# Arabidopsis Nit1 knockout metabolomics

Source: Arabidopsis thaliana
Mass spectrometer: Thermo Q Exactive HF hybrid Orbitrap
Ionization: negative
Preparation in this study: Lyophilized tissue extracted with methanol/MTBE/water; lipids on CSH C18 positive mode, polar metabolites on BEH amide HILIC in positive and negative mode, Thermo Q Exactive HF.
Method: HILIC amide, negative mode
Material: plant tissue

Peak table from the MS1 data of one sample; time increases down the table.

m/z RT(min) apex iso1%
285.097 9.14 8.1e5 -
176.943 9.14 6.9e5 -
405.092 9.14 5.2e5 -
481.051 9.14 4.2e5 -
78.971 9.14 3.1e5 -
158.925 9.14 2.0e6 -
203.019 9.14 1.4e6 -
97.231 9.14 3.5e5 -
176.924 9.14 3.4e5 -
80.962 9.14 3.3e5 -
142.974 9.15 1.1e6 -
439.086 9.15 7.0e5 -
250.093 9.15 4.0e5 -
173.129 9.15 3.4e5 -
233.151 9.16 1.6e6 -
285.122 9.16 8.4e5 -
97.973 9.16 5.2e5 -
383.099 9.16 4.1e5 -
481.076 9.16 4.0e5 -
579.053 9.16 2.8e5 -
164.956 9.16 2.8e5 -
390.901 9.17 1.5e6 -
294.928 9.17 7.2e5 -
237.989 9.17 4.0e5 -
488.878 9.17 3.7e5 -
98.145 9.17 2.8e5 -
172.061 9.18 3.1e6 -
182.012 9.18 1.6e6 -
274.105 9.18 7.7e5 -
229.012 9.18 5.7e5 -
391.076 9.18 5.6e5 -
216.928 9.18 5.1e5 -
414.846 9.18 3.8e5 -
73.231 9.18 3.3e5 -
270.039 9.18 2.9e5 -
128.034 9.20 2.1e6 -
176.926 9.20 2.0e6 -
513.123 9.20 7.3e5 -
176.945 9.20 5.5e5 -
461.152 9.20 3.9e5 -
